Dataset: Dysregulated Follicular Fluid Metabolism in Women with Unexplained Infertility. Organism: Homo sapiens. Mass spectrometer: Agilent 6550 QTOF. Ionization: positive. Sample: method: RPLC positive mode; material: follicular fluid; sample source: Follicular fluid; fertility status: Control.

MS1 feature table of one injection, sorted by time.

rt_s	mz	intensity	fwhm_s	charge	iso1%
85	641.1128	5.9e3	15	-	-
85	258.1319	5.3e3	11	-	-
85	260.1111	5.2e3	11	-	-
85	278.1216	4.7e3	11	-	-
85	154.0825	4.6e3	15	-	-
85	554.2307	4.1e3	15	-	-
85	147.0750	4.0e3	21	-	-
85	227.0778	3.5e3	24	-	-
85	635.0994	3.4e3	11	-	-
85	138.0519	3.1e3	11	-	-
85	408.1447	2.9e3	11	-	-
85	350.1184	2.7e3	11	-	-
85	136.0742	2.3e3	111	-	-
85	700.1868	1.9e3	13	-	-
85	819.2295	1.7e3	15	-	-
85	685.1523	1.6e3	22	-	-
85	253.1196	1.6e3	8	-	-
88	529.1643	9.7e3	19	1	26
88	130.0494	8.7e3	38	-	-
88	127.0233	8.6e3	66	-	-
88	316.1346	8.0e3	22	-	-
88	381.0338	7.7e3	19	-	-
88	551.1478	7.6e3	15	1	22
88	176.0647	6.2e3	15	-	-
88	230.1366	5.1e3	19	-	-
88	403.0161	3.9e3	15	-	-
88	136.0473	3.6e3	15	-	-
88	663.0948	2.8e3	22	-	-
88	397.0014	2.1e3	17	-	-
88	627.1328	2.0e3	12	-	-
88	451.1943	1.9e3	15	-	-
88	145.1326	1.9e3	15	-	-
88	424.9978	1.4e3	26	-	-
88	685.0768	1.2e3	15	-	-
88	418.9835	1.2e3	18	-	-
88	213.0859	9.3e2	12	-	-
88	398.9866	8.8e2	31	-	-
88	249.0585	8.7e2	35	-	-
91	210.0485	1.2e4	15	1	14
91	182.0782	1.1e4	12	-	-
91	121.0637	9.4e3	15	-	-
91	105.0689	8.2e3	15	-	-
91	124.0859	5.3e3	23	-	-
91	537.1637	4.9e3	12	-	-
91	157.0762	4.9e3	20	-	-
91	135.0798	4.2e3	17	-	-
91	531.1538	4.0e3	15	-	-
91	382.1464	3.4e3	12	-	-
91	307.0437	3.0e3	15	-	-
91	559.1499	2.6e3	15	-	-
91	203.0800	2.3e3	12	-	-
91	158.0591	2.2e3	18	-	-
91	287.0615	2.0e3	12	-	-
91	171.1478	2.0e3	15	-	-
91	450.1295	1.9e3	12	-	-
91	301.1402	1.8e3	12	-	-
91	216.0533	1.7e3	15	-	-
91	389.0362	1.7e3	15	-	-
91	470.1276	1.7e3	15	-	-
91	212.0895	1.6e3	18	-	-
91	401.1528	1.6e3	12	-	-
91	200.1045	1.6e3	18	-	-
91	609.1068	1.5e3	15	-	-
91	148.0742	1.4e3	12	-	-
91	813.2135	1.4e3	12	-	-
91	199.1063	1.1e3	36	-	-
91	411.0181	1.1e3	12	-	-
91	225.0851	1.1e3	23	-	-
91	175.0863	1.1e3	28	-	-
91	322.1929	1.1e3	23	-	-
91	128.0654	1.0e3	32	-	-
91	164.0718	9.7e2	20	-	-
91	405.0075	9.7e2	15	-	-
91	286.1360	8.2e2	24	-	-
93	160.0749	1.2e4	20	1	13
93	169.0749	1.1e4	18	-	-
93	184.0737	1.1e4	18	-	-
93	590.1503	9.7e3	12	1	30
93	230.0795	9.4e3	18	-	-
93	183.0906	9.4e3	18	-	-
93	140.0487	6.5e3	18	-	-
93	211.0861	6.0e3	18	-	-
93	206.0440	6.0e3	12	-	-
93	141.0560	4.8e3	18	-	-
93	185.0659	4.5e3	69	-	-
93	186.1109	4.4e3	12	-	-
93	174.0898	4.0e3	18	-	-
93	121.0382	4.0e3	20	-	-
93	373.1852	3.6e3	17	-	-
93	343.0940	3.3e3	23	-	-
93	478.3200	3.0e3	18	1	30
93	287.0974	2.5e3	15	-	-
93	123.0539	2.5e3	12	-	-
93	134.0591	2.4e3	18	-	-
93	128.1060	2.3e3	15	-	-
93	265.1165	2.2e3	18	-	-
93	164.9191	2.2e3	35	-	-
93	105.0337	2.1e3	18	-	-
93	245.0913	2.0e3	18	-	-
93	327.1170	1.9e3	18	-	-
